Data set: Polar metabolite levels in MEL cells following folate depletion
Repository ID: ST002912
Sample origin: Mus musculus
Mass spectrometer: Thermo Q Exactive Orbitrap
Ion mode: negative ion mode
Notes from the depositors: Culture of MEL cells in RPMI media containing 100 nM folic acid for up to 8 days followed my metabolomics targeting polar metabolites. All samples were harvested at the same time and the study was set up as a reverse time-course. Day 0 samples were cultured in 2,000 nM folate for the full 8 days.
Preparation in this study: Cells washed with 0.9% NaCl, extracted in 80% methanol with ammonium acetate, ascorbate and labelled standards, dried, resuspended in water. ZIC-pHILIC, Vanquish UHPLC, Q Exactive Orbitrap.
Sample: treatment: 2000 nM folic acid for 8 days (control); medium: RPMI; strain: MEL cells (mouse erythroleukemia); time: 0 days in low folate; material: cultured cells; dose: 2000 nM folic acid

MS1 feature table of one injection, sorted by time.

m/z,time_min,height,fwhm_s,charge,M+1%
229.108,8.62,6.8e4,14,-,-
508.067,8.62,4.8e4,5,-,-
227.016,8.65,4.7e5,16,-,-
330.920,8.65,4.5e5,14,-,-
108.902,8.65,3.5e5,27,-,-
126.904,8.65,3.2e5,29,-,-
96.922,8.65,2.8e5,27,-,-
152.884,8.65,2.1e5,11,-,-
313.005,8.65,2.1e5,14,-,-
332.917,8.65,1.7e5,9,-,-
150.887,8.65,1.6e5,9,-,-
227.091,8.65,1.5e5,16,-,-
172.831,8.65,1.4e5,16,-,-
314.906,8.65,1.3e5,9,-,-
197.958,8.65,1.3e5,11,-,-
254.939,8.65,1.1e5,11,-,-
246.058,8.69,3.8e5,30,-,-
198.955,8.69,3.3e5,23,-,-
252.942,8.69,3.2e5,20,-,-
130.890,8.69,3.1e5,14,-,-
128.892,8.69,3.0e5,9,-,-
372.972,8.69,2.3e5,14,-,-
110.899,8.69,2.1e5,25,-,-
390.983,8.69,2.0e5,14,-,-
248.055,8.69,1.7e5,23,-,-
123.902,8.69,1.6e5,16,-,-
217.017,8.69,1.3e5,20,-,-
214.001,8.69,5.7e4,9,-,-
326.066,8.73,5.1e5,16,-,-
319.008,8.73,4.7e5,14,-,-
283.031,8.73,2.7e5,11,-,-
148.864,8.73,2.3e5,14,-,-
361.009,8.73,1.5e5,9,-,-
321.005,8.73,1.5e5,9,-,-
290.089,8.77,5.2e5,11,-,-
216.994,8.77,3.6e5,20,-,-
129.056,8.77,2.7e5,41,-,-
182.988,8.77,2.7e5,14,-,-
232.925,8.77,2.3e5,16,-,-
122.025,8.77,2.0e5,36,-,-
